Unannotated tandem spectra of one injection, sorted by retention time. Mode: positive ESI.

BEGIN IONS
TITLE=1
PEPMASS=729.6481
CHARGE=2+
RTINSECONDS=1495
81.0699 4
83.0857 4
95.0855 5
105.0697 53
117.0694 22
122.0960 8
131.0853 28
145.1012 9
159.1165 5
355.2996 15
383.3291 8
384.2755 5
384.3250 100
385.3286 19
386.3403 34
387.3432 6
401.3524 41
402.3539 11
403.3678 8
412.3573 59
429.3846 27
693.6266 7
END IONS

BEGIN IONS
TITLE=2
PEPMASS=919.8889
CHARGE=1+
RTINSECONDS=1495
71.0852 31
81.0699 49
95.0853 43
241.1937 29
302.1744 27
355.3665 32
564.0558 29
606.5448 40
620.5974 100
END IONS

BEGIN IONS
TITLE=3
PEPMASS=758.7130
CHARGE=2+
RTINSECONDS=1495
58.0653 10
74.0964 100
81.8046 5
88.7333 4
105.0699 41
117.0696 8
122.0969 9
131.0860 5
218.1939 5
258.5454 5
300.9413 5
333.0420 5
355.2998 6
384.3265 71
386.3417 16
401.3521 33
403.3676 9
412.3554 7
414.3720 79
431.3980 18
695.6371 6
696.4884 5
END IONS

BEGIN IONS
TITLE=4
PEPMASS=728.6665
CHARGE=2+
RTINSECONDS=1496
100.1118 4
105.0698 31
117.0700 8
122.0964 4
131.0855 15
145.1004 5
355.2991 15
367.2979 4
378.0870 4
382.3849 7
384.3253 100
385.3256 4
386.3423 25
401.3520 40
647.6323 9
665.5961 7
END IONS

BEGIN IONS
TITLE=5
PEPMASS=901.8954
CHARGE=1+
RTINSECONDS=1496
68.0511 32
83.0854 34
97.1012 50
130.0660 37
136.0230 35
265.2520 50
324.9108 36
339.3495 40
353.2955 46
571.9274 48
588.5591 60
600.5948 57
602.6116 100
618.5932 66
END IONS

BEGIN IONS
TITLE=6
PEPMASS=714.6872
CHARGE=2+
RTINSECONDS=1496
105.0698 50
106.0728 4
117.0698 4
122.0962 6
131.0858 4
384.3254 14
385.3262 10
386.3411 100
401.3534 5
402.3535 4
403.3680 17
414.3725 20
415.3755 21
END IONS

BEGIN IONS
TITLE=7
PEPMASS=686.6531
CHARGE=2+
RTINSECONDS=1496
105.0697 90
106.0730 16
117.0695 10
122.0963 11
131.0854 16
132.0890 4
145.1008 6
355.2994 6
356.3012 9
384.3255 37
385.3287 56
386.3409 90
387.3440 100
401.3526 10
402.3562 15
403.3669 11
404.3700 13
END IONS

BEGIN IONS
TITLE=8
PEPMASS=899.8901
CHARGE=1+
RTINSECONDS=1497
71.0679 31
71.0723 28
71.0855 36
74.0418 35
77.9256 28
113.1138 40
199.0839 35
272.1575 34
399.3484 37
412.0061 36
588.5529 48
590.5598 54
598.5942 39
599.6025 45
600.6038 100
618.5823 41
END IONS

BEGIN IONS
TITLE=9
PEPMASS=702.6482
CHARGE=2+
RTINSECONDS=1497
105.0699 37
106.0731 6
117.0697 21
122.0964 5
131.0854 25
132.0886 8
145.1009 8
173.1322 5
187.1479 5
355.2992 12
356.3022 14
358.3099 13
367.2982 4
368.3003 5
384.3256 82
385.3289 100
401.3523 35
402.3555 45
666.5998 15
END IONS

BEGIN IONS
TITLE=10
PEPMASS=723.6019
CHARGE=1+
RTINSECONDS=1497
58.8974 1
59.0492 2
59.0605 3
88.9358 1
123.9173 1
134.0204 2
162.0905 1
194.8585 2
353.0154 2
388.8781 2
452.9554 2
495.2607 2
510.4307 2
695.7599 2
716.1239 2
723.5999 100
END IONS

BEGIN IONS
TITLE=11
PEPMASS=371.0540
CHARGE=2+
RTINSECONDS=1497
71.0856 6
101.0596 9
111.0440 13
116.9678 53
129.0545 19
147.0649 11
195.0359 100
268.9495 8
310.9957 6
329.0071 5
END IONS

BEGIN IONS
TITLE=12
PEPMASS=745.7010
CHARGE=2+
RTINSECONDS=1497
60.0558 5
60.0808 12
105.0698 45
106.0732 7
117.0697 14
122.0965 12
131.0857 18
145.1010 5
201.1644 5
355.2993 19
356.3012 5
367.2983 5
384.3255 100
385.3284 31
386.3411 37
387.3438 38
401.3526 63
402.3558 16
403.3666 7
404.3705 9
665.5997 17
668.6122 6
END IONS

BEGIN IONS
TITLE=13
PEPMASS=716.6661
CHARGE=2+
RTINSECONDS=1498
105.0698 56
117.0700 6
122.0963 7
131.0853 13
145.1015 5
355.2990 9
358.3097 18
372.3254 6
375.3343 5
384.3256 64
386.3413 100
387.3448 5
388.3474 5
401.3533 26
403.3678 21
667.6121 9
END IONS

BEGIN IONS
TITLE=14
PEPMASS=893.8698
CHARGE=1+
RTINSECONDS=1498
76.9145 30
81.0697 51
83.0857 44
85.1013 28
95.0752 29
95.0850 56
97.1008 53
109.1012 48
111.1173 30
121.0694 29
345.8199 37
590.5593 45
592.5657 100
594.5847 95
620.6010 74
782.7542 37
END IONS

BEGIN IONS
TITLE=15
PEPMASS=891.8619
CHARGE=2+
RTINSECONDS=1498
64.4640 20
67.0543 20
69.0698 33
71.0853 35
80.9727 23
81.0697 26
83.0858 26
85.1007 26
91.0055 20
95.0854 56
95.8304 19
97.1014 45
108.4868 22
121.3305 21
215.0614 22
580.5311 28
590.5616 89
592.5773 100
610.5604 28
618.5889 29
697.3276 23
923.0117 25
END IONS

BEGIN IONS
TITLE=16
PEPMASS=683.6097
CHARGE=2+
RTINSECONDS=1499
83.0854 4
100.1120 54
101.1153 16
105.0697 31
117.0698 16
117.1384 9
122.0967 5
131.0855 22
145.1008 6
159.1165 5
355.2993 12
364.3570 10
365.3609 18
366.3647 12
381.3834 32
382.3868 86
383.3896 55
384.3256 100
386.3402 6
401.3523 31
645.6280 4
647.6346 82
END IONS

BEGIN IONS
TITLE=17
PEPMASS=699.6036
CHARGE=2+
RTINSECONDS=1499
91.0541 5
95.0856 8
97.1012 6
105.0003 11
105.0698 91
117.0697 25
122.0966 23
131.0854 24
143.0859 7
145.1008 13
171.1162 7
227.0340 5
355.2989 15
365.2856 6
382.3092 30
384.3252 100
399.3364 28
400.3135 10
400.3635 25
401.3516 41
417.3440 25
663.5809 16
END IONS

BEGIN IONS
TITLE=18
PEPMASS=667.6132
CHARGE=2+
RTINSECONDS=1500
100.1120 53
101.1154 12
105.0698 90
117.0700 13
117.1385 7
122.0965 8
131.0855 17
145.1011 6
355.2982 9
365.3600 5
366.3670 8
367.3732 9
381.3825 11
382.3869 36
383.3937 32
384.3257 44
384.4023 30
385.4050 20
386.3412 100
401.3510 6
403.3647 5
649.6503 39
END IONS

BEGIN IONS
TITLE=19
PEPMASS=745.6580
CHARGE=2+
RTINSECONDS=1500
59.0494 4
60.0809 12
105.0698 47
106.0731 6
117.0699 14
122.0965 6
131.0856 15
145.1012 8
157.1008 4
187.1495 6
355.2986 15
384.3256 100
385.3279 40
386.3417 37
387.3435 49
401.3523 65
402.3536 14
403.3676 8
404.3684 11
415.3701 4
665.5981 17
668.6194 7
END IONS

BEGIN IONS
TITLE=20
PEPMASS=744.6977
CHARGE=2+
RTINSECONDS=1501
59.0605 9
60.0558 8
60.0809 15
91.9915 4
95.0853 5
105.0698 53
117.0698 11
122.0965 9
131.0856 9
145.1010 6
355.2968 7
369.3514 5
382.3113 7
384.3257 80
386.3411 100
401.3525 35
403.3676 27
417.3454 4
667.6108 10
END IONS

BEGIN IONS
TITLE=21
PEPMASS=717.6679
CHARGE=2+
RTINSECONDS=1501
95.0855 7
105.0698 100
117.0694 20
122.0963 20
131.0857 24
145.1009 13
355.2999 15
358.3109 7
372.3264 26
382.3096 21
384.3256 95
385.3284 24
386.3420 25
387.3449 41
399.3358 19
400.3206 16
401.3519 32
402.3565 16
403.3659 8
404.3731 9
417.3475 24
681.5874 9
END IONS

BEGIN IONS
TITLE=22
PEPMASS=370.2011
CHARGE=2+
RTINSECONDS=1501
68.0495 2
70.0650 2
81.0698 2
84.0807 10
86.0599 4
95.0854 2
107.0489 4
109.1008 2
121.0648 3
135.1169 2
147.1164 2
162.1354 2
198.1849 4
199.1877 3
216.2142 2
222.1122 3
258.1497 2
325.3291 8
328.1528 9
352.1903 3
355.7093 2
370.2005 100
END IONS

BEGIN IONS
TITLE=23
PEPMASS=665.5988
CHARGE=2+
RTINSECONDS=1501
83.0854 5
100.1120 95
117.1385 20
364.3569 26
366.3723 26
381.3834 98
383.3991 100
647.6443 68
END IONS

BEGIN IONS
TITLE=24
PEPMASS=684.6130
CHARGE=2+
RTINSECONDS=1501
100.1120 37
101.1154 11
105.0698 71
117.0699 26
131.0855 28
132.0887 7
145.1012 9
355.2983 12
356.3034 15
365.3595 11
366.3634 14
381.3817 20
382.3858 36
383.3898 41
384.3259 78
384.3947 24
385.3293 100
386.3433 20
401.3533 27
402.3556 33
646.6317 7
648.6384 51
END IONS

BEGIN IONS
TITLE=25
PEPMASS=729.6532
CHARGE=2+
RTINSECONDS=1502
105.0698 53
117.0698 27
122.0964 9
131.0855 29
145.1009 12
201.1646 5
215.1790 5
355.3009 18
356.2998 7
367.2975 6
383.3290 13
384.3256 100
385.3286 26
386.3407 37
387.3440 7
395.3297 6
401.3517 50
402.3542 10
403.3685 8
412.3570 69
429.3833 33
693.6217 7
END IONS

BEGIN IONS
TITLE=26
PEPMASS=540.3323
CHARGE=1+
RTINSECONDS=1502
51.9173 54
119.8658 64
133.0651 100
218.2689 75
302.0043 80
319.2148 80
END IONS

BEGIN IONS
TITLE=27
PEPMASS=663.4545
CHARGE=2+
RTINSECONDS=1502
57.0700 6
83.0855 6
100.1121 31
117.1383 8
364.3595 17
381.3831 72
383.1393 22
439.2033 57
483.4756 4
495.2658 100
551.3293 42
607.3882 12
645.6295 25
END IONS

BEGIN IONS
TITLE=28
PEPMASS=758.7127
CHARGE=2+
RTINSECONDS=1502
58.0652 12
74.0964 100
91.9917 4
105.0697 37
117.0698 10
122.0959 5
131.0851 10
131.5423 4
355.2985 9
384.3255 69
386.3392 18
401.3538 35
414.3725 72
426.9888 4
431.4010 13
695.6365 5
END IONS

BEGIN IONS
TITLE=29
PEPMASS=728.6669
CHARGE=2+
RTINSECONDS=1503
105.0697 38
117.0702 10
122.0962 5
131.0853 16
355.2999 9
367.2979 4
382.3855 6
384.3255 100
386.3405 28
401.3520 49
437.1036 4
521.6483 5
665.5947 9
END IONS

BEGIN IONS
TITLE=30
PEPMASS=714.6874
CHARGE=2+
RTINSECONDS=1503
105.0698 59
106.0733 4
117.0700 5
122.0965 7
384.3255 13
385.3294 11
386.3412 100
401.3514 5
403.3680 13
414.3721 19
415.3756 21
END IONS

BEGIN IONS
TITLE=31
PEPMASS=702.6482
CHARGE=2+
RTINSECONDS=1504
105.0697 40
106.0732 6
117.0696 20
118.0728 5
122.0966 6
131.0854 27
132.0885 6
145.1012 11
146.1044 4
159.1170 4
355.2990 13
356.3030 15
358.3094 17
367.2986 5
368.3041 5
375.3372 5
384.3256 80
385.3288 100
401.3518 34
402.3552 42
666.6016 15
END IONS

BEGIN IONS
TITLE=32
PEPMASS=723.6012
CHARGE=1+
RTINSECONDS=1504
57.0335 2
59.0493 4
59.0605 3
66.0734 2
69.8976 2
103.0854 2
144.0601 2
242.0373 2
327.1378 2
365.7842 2
495.2683 2
532.0150 2
723.6001 100
END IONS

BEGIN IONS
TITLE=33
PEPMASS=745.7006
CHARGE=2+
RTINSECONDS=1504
60.0809 13
105.0697 33
106.0731 5
117.0697 11
122.0965 7
131.0854 13
145.1010 7
355.2985 10
356.3010 5
384.3255 100
385.3286 24
386.3416 32
387.3440 31
401.3520 57
402.3550 10
403.3671 7
404.3709 9
665.5952 11
END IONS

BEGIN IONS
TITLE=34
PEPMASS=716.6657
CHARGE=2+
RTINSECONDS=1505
91.9986 4
105.0699 57
117.0696 10
122.0964 8
131.0854 14
145.1011 6
355.2991 8
358.3096 17
372.3269 7
375.3374 5
384.3257 66
386.3413 100
387.3443 8
388.3486 5
401.3515 34
403.3676 22
667.6094 5
END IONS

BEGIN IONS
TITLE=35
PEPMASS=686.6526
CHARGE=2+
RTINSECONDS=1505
105.0698 87
106.0731 18
117.0698 13
122.0965 10
131.0855 12
132.0887 4
145.1004 7
355.3003 6
356.3025 10
384.3258 31
385.3291 53
386.3413 79
387.3445 100
401.3521 14
402.3543 13
403.3680 11
404.3704 12
END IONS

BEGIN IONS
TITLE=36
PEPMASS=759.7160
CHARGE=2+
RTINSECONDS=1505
58.0654 5
59.0605 100
74.0963 70
75.1000 9
105.0699 29
117.0699 8
139.4615 5
174.3880 5
260.0265 5
355.8797 6
361.6389 5
384.3281 23
385.3287 29
387.3434 8
401.3520 15
402.3561 12
405.0701 5
414.3709 19
415.3773 33
432.4016 9
457.8765 8
464.4646 6
END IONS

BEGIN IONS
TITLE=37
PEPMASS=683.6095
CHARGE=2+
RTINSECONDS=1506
100.1120 54
101.1154 19
105.0699 29
117.0697 16
117.1385 12
131.0855 22
145.1010 10
159.1173 4
355.2981 14
364.3555 8
365.3603 17
366.3633 14
367.2987 6
381.3837 38
382.3867 76
383.3900 54
384.3257 100
386.3405 4
401.3521 30
647.6353 84
END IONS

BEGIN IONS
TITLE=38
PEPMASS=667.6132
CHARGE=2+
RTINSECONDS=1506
100.1120 56
101.1153 20
105.0698 100
117.0699 17
117.1386 13
122.0963 8
131.0854 12
145.1012 7
355.2996 6
365.3579 7
366.3665 7
367.3735 12
381.3843 20
382.3867 35
383.3933 36
384.3261 54
384.4012 37
385.4070 24
386.3411 100
401.3510 6
403.3657 7
649.6504 51
END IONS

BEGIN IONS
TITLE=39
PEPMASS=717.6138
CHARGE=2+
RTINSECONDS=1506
105.0698 100
106.0733 7
117.0699 11
120.0810 7
122.0963 21
131.0855 26
355.2970 18
359.3121 9
372.3257 24
382.3118 25
384.3256 94
385.3299 29
386.3422 27
387.3446 42
399.3368 20
400.3197 10
401.3534 30
402.3551 11
404.3716 7
417.3466 24
663.5786 10
681.5936 8
END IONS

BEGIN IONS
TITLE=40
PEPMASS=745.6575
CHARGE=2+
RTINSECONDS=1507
59.0605 6
60.0557 7
60.0808 10
91.9916 5
105.0697 42
106.0733 7
117.0696 12
131.0855 13
143.0860 5
145.1010 6
355.2990 15
356.2997 6
367.2997 5
384.3258 100
385.3292 33
386.3416 35
387.3446 35
401.3525 54
402.3551 16
403.3693 7
404.3708 10
665.5966 15
END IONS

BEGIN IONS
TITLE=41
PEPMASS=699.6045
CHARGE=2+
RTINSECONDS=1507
105.0698 85
117.0699 24
122.0962 17
131.0859 21
143.0855 10
145.1016 14
157.1011 7
173.1318 6
199.1474 7
353.2824 6
355.2975 11
367.2977 7
382.3111 43
384.3256 100
386.3407 9
399.3383 27
400.3137 9
400.3574 16
401.3517 36
417.3473 13
663.5814 9
681.5851 10
END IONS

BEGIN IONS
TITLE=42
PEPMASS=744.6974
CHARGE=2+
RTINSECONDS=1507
59.0605 6
60.0559 5
60.0810 16
91.9978 5
105.0698 53
117.0698 9
122.0965 7
131.0854 15
145.1014 5
355.2957 10
367.2978 6
382.3107 6
384.3259 75
386.3411 100
399.3364 7
400.3565 8
401.3522 37
403.3695 27
667.6110 8
END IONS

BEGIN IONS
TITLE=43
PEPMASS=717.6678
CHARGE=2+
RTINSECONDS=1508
105.0698 90
117.0698 18
122.0963 19
131.0855 23
143.0852 6
145.1012 8
157.1013 6
355.2975 13
372.3250 22
382.3103 24
384.3255 100
385.3285 24
386.3401 28
387.3448 33
399.3366 15
400.3206 12
401.3521 31
402.3567 8
404.3717 10
417.3472 28
663.5771 8
681.5917 7
END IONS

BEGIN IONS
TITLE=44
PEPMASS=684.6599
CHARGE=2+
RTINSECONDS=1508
95.0854 11
100.1120 38
101.1154 11
105.0697 62
106.0732 9
117.0697 29
131.0854 23
132.0890 11
145.1010 15
355.2974 16
356.3018 14
365.3594 12
381.3838 15
382.3864 36
383.3892 43
384.3257 83
384.3943 20
385.3293 100
386.3412 26
401.3539 28
402.3534 28
648.6384 48
END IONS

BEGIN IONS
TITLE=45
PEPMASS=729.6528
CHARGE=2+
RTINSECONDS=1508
91.0545 5
105.0698 55
117.0695 22
122.0961 8
131.0854 26
145.1015 8
157.1015 4
187.1479 8
201.1639 4
355.2996 16
383.3289 10
384.2754 5
384.3257 100
385.3287 22
386.3414 38
387.3452 6
401.3517 45
402.3563 12
403.3672 10
412.3575 67
429.3835 28
693.6257 9
END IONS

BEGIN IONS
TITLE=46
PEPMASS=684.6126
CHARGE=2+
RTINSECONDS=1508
100.1121 27
101.1151 13
105.0698 54
106.0733 12
117.0698 22
131.0854 32
132.0888 7
145.1009 11
173.1328 7
355.2992 11
356.3041 18
366.3639 10
381.3836 13
382.3870 27
383.3900 44
384.3250 83
384.3908 13
385.3291 100
386.3406 18
401.3513 25
402.3569 31
648.6396 52
END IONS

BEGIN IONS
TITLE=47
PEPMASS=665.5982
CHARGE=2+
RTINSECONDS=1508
83.0856 6
100.1120 100
117.1385 20
364.3563 25
366.3723 25
381.3835 95
383.3991 93
647.6444 64
END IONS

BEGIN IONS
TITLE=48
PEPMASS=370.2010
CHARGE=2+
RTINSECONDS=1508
70.0650 3
84.0807 7
86.0599 3
91.9985 1
96.0808 1
107.0490 2
110.0601 2
110.0969 2
121.0073 1
126.0909 1
133.0651 2
198.1849 5
199.1886 4
216.3696 1
222.1114 2
258.1494 1
278.8520 1
320.0843 1
325.3285 7
328.1536 10
352.1909 3
370.2011 100
END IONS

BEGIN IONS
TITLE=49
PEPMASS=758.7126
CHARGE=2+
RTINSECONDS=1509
58.0652 7
74.0964 100
105.0699 40
117.0699 7
122.0968 5
131.0855 12
145.1005 5
209.0380 4
355.2990 11
384.3260 59
386.3412 13
401.3522 37
414.3730 68
431.3979 14
695.6615 5
END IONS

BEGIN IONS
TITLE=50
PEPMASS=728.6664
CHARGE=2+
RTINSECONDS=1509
105.0698 38
117.0698 10
120.0805 5
131.0855 12
143.0849 6
145.1010 7
355.2992 17
382.3867 6
383.3892 5
384.3253 100
386.3417 29
401.3526 45
403.3664 4
485.0761 5
647.6345 7
665.5930 7
END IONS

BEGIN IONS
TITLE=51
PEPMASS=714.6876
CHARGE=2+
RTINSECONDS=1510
105.0698 57
106.0732 5
117.0701 5
122.0962 8
131.0854 7
384.3258 12
385.3273 12
386.3410 100
403.3676 17
414.3721 20
415.3760 21
END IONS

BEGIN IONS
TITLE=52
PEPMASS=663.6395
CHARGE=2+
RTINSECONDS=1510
57.0701 6
100.1119 45
102.8591 4
117.1386 12
143.9411 5
364.3567 20
373.5607 4
381.3837 84
383.1417 24
406.1334 4
439.2042 65
495.2656 100
551.3281 45
607.3810 6
645.6304 39
END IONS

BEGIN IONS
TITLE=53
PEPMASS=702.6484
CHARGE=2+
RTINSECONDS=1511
105.0698 34
106.0731 5
117.0697 15
118.0732 4
122.0964 5
131.0854 21
145.1008 7
173.1322 4
355.3002 9
356.3030 10
358.3100 10
367.2997 5
368.3022 4
384.3253 71
385.3287 100
401.3517 30
402.3553 43
666.6008 11
END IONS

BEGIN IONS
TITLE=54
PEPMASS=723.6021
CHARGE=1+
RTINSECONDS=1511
51.8963 2
59.0492 5
59.0604 3
63.0326 2
66.9923 2
100.1140 2
249.0611 3
255.7130 3
389.2342 2
486.7870 2
683.1973 3
695.4308 3
723.5999 100
END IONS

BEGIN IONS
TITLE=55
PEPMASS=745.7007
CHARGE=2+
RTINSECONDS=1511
59.0604 5
60.0556 6
60.0809 12
105.0698 41
106.0734 10
117.0696 13
122.0964 8
131.0852 20
145.1011 7
355.2995 16
356.3007 5
367.2995 7
384.3252 100
385.3292 31
386.3404 45
387.3446 45
401.3522 68
402.3555 17
403.3676 9
404.3689 14
665.5953 18
668.6213 6
END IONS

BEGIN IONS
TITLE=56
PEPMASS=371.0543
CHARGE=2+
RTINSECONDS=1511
57.0700 4
71.0854 6
101.0597 8
111.0438 11
116.9678 50
118.9835 4
129.0545 18
147.0650 12
184.8560 4
195.0359 100
268.9495 10
310.9958 5
329.0068 5
END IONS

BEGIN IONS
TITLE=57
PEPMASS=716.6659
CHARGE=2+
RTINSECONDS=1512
105.0698 59
117.0696 9
122.0964 8
131.0851 13
145.1010 6
159.1165 4
355.2991 10
358.3073 15
372.3256 4
375.3369 5
384.3254 65
386.3412 100
387.3435 9
388.3466 5
401.3517 31
403.3679 22
416.3776 4
667.6163 6
END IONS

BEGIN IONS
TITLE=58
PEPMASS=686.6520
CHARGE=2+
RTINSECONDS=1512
105.0698 87
106.0730 17
117.0698 12
122.0963 9
131.0854 16
132.0887 4
145.1012 5
355.2994 5
356.3025 8
384.3256 37
385.3287 53
386.3410 87
387.3444 100
401.3521 14
402.3561 17
403.3679 13
404.3712 14
END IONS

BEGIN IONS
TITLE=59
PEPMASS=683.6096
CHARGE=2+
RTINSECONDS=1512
83.0854 5
100.1120 59
101.1154 16
105.0698 33
117.0696 16
117.1385 11
122.0962 5
131.0854 24
143.0853 5
145.1004 10
355.2992 16
364.3579 12
365.3598 20
366.3636 15
367.2987 6
381.3837 35
382.3867 86
383.3894 62
384.3254 100
386.3412 6
401.3521 31
647.6357 88
END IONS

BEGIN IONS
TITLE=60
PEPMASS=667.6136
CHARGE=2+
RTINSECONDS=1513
100.1120 48
101.1154 14
105.0698 88
117.0699 11
117.1387 12
122.0963 11
131.0856 17
145.1008 5
355.2968 9
365.3602 6
366.3653 6
367.3722 11
368.3785 6
381.3847 12
382.3864 31
383.3925 27
384.3260 43
384.4005 23
385.4050 21
386.3412 100
401.3516 5
649.6516 49
END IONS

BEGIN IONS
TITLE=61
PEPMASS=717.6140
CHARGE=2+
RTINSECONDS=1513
105.0698 95
106.0733 7
117.0696 13
122.0961 17
131.0855 24
145.1017 10
187.1475 8
355.2991 11
359.3150 8
365.2810 7
372.3246 20
382.3083 22
384.3254 100
385.3280 26
386.3418 25
387.3447 35
399.3352 21
400.3193 12
401.3524 36
402.3554 11
417.3453 20
663.5807 7
END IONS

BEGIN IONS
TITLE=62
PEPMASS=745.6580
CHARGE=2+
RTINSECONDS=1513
60.0558 4
60.0808 10
91.9915 7
105.0698 45
117.0697 11
122.0964 7
131.0854 14
145.1007 5
355.2987 14
367.3012 6
384.3257 100
385.3281 31
386.3405 33
387.3445 46
401.3530 60
402.3573 16
403.3656 10
404.3708 9
665.5970 16
668.6111 9
END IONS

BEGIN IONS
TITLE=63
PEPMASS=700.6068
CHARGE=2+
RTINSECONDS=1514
55.0180 16
105.0698 100
106.0732 13
117.0697 21
122.0964 11
131.0857 18
143.0163 19
145.1008 9
276.1128 8
355.2983 9
382.3093 18
383.3141 15
384.3257 67
385.3289 48
386.3419 62
399.3347 12
401.3556 21
402.3540 21
403.3695 10
412.6571 8
417.3442 10
664.5840 14
END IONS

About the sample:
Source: Homo sapiens
MS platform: Thermo Q Exactive Orbitrap
Method: reversed phase C30, positive mode
Material: lung cancer cells
Strain: A549
Time: 24 hours
Genotype: wild type
Run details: treatment: 10pc FBS and [U-13C6] glucose
Dataset: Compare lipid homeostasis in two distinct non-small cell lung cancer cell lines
